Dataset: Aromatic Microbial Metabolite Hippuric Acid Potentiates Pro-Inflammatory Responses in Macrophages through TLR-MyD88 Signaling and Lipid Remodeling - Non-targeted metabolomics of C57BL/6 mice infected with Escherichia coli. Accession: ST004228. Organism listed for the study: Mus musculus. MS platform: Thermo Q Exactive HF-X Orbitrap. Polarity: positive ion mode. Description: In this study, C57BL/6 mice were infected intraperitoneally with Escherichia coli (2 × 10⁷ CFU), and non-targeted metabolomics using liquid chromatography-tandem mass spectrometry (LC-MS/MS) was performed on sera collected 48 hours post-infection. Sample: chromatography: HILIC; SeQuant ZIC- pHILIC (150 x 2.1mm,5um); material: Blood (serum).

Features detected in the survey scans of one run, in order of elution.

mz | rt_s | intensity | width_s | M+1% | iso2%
212.1283 | 657 | 1.1e5 | 18 | - | -
220.9355 | 658 | 4.0e5 | 18 | - | -
276.9309 | 658 | 3.7e5 | 15 | - | -
333.9312 | 658 | 2.4e5 | 39 | - | -
258.9203 | 658 | 1.3e5 | 14 | - | -
318.9125 | 658 | 1.2e5 | 18 | - | -
236.9384 | 659 | 3.8e5 | 15 | - | -
416.8738 | 659 | 3.7e5 | 8 | - | -
253.9649 | 659 | 3.4e5 | 14 | - | -
396.8996 | 659 | 2.6e5 | 9 | - | -
474.8584 | 659 | 1.9e5 | 6 | - | -
496.8405 | 659 | 1.3e5 | 12 | - | -
165.0550 | 659 | 1.2e5 | 55 | - | -
410.0415 | 659 | 1.2e5 | 11 | - | -
152.1285 | 660 | 3.8e6 | 25 | - | -
124.0972 | 660 | 3.4e6 | 102 | - | -
61.0399 | 660 | 1.8e6 | 12 | - | -
79.0214 | 660 | 1.1e6 | 62 | - | -
254.9489 | 660 | 4.6e5 | 21 | - | -
214.9275 | 660 | 2.7e5 | 9 | - | -
574.8275 | 660 | 2.5e5 | 6 | - | -
337.9443 | 660 | 1.3e5 | 5 | - | -
136.0621 | 660 | 1.1e5 | 11 | - | -
218.1392 | 660 | 1.0e5 | 8 | - | -
114.0939 | 661 | 1.3e5 | 11 | - | -
105.0700 | 661 | 1.2e5 | 8 | - | -
62.0603 | 661 | 1.2e5 | 25 | - | -
190.1442 | 661 | 1.1e5 | 84 | - | -
144.0658 | 661 | 1.1e5 | 14 | - | -
144.1023 | 661 | 1.1e5 | 85 | - | -
217.1075 | 662 | 4.5e6 | 12 | - | -
217.9982 | 662 | 4.1e6 | 5 | - | -
164.1366 | 662 | 1.2e5 | 149 | - | -
202.1078 | 662 | 1.1e5 | 70 | - | -
377.9480 | 662 | 1.1e5 | 20 | - | -
165.0911 | 662 | 1.1e5 | 27 | - | -
173.0813 | 663 | 1.5e6 | 99 | - | -
127.0756 | 663 | 4.2e5 | 9 | - | -
176.9521 | 663 | 2.7e5 | 6 | - | -
95.9968 | 663 | 1.8e5 | 5 | - | -
282.2796 | 663 | 1.8e5 | 84 | - | -
60.0811 | 663 | 1.4e5 | 52 | - | -
204.1235 | 663 | 1.3e5 | 111 | - | -
137.1328 | 663 | 1.2e5 | 25 | - | -
199.0156 | 663 | 1.2e5 | 51 | - | -
176.9753 | 664 | 8.0e5 | 25 | - | -
257.9781 | 664 | 4.3e5 | 25 | - | -
179.1070 | 664 | 1.8e5 | 317 | - | -
227.2010 | 664 | 1.2e5 | 149 | - | -
144.1104 | 664 | 1.1e5 | 33 | - | -
354.9399 | 666 | 7.8e5 | 92 | - | -
353.9390 | 666 | 7.2e5 | 91 | - | -
239.9675 | 666 | 4.3e5 | 33 | - | -
176.9896 | 666 | 3.4e5 | 6 | - | -
529.9038 | 666 | 2.4e5 | 33 | - | -
316.9399 | 666 | 1.9e5 | 26 | - | -
194.0201 | 666 | 1.7e5 | 35 | - | -
88.0395 | 666 | 1.2e5 | 36 | - | -
163.0394 | 666 | 1.1e5 | 72 | - | -
176.9670 | 667 | 9.5e5 | 12 | - | -
315.9424 | 667 | 5.5e5 | 37 | - | -
193.9928 | 667 | 4.9e5 | 8 | - | -
290.9446 | 667 | 1.9e5 | 19 | - | -
86.0967 | 667 | 1.5e5 | 12 | - | -
127.0756 | 668 | 3.9e5 | 4 | - | -
352.9248 | 668 | 2.1e5 | 8 | - | -
726.8322 | 668 | 1.4e5 | 12 | - | -
227.1282 | 668 | 1.3e5 | 18 | - | -
204.1600 | 668 | 1.1e5 | 7 | - | -
178.9759 | 669 | 1.5e6 | 55 | - | -
98.9845 | 669 | 1.2e6 | 174 | - | -
199.9877 | 669 | 1.1e6 | 62 | - | -
212.0899 | 669 | 7.2e5 | 36 | - | -
194.9954 | 669 | 3.1e5 | 21 | - | -
210.0614 | 669 | 3.0e5 | 18 | - | -
414.8492 | 669 | 1.9e5 | 17 | - | -
322.9353 | 669 | 1.6e5 | 19 | - | -
110.0604 | 669 | 1.4e5 | 15 | - | -
103.0869 | 669 | 1.1e5 | 7 | - | -
528.9001 | 670 | 4.3e6 | 187 | - | -
158.9611 | 670 | 2.2e6 | 29 | - | -
280.9942 | 670 | 1.4e6 | 51 | 13 | 16
369.9623 | 670 | 7.2e5 | 90 | - | -
95.9970 | 670 | 3.3e5 | 12 | - | -
88.2325 | 670 | 2.9e5 | 176 | - | -
320.9384 | 670 | 2.6e5 | 22 | - | -
88.2334 | 670 | 2.3e5 | 206 | - | -
140.0111 | 670 | 2.0e5 | 18 | - | -
212.1650 | 670 | 1.4e5 | 66 | - | -
280.0351 | 670 | 1.2e5 | 15 | - | -
124.0972 | 671 | 3.3e6 | 27 | - | -
91.0545 | 671 | 2.0e6 | 39 | - | -
212.1027 | 671 | 5.3e5 | 11 | - | -
314.9444 | 671 | 4.5e5 | 36 | - | -
280.2639 | 671 | 3.3e5 | 306 | - | -
273.9179 | 671 | 3.3e5 | 30 | - | -
176.9628 | 671 | 2.7e5 | 8 | - | -
212.1047 | 671 | 2.7e5 | 19 | - | -
176.9817 | 671 | 1.5e5 | 17 | - | -
392.9157 | 671 | 1.5e5 | 22 | - | -
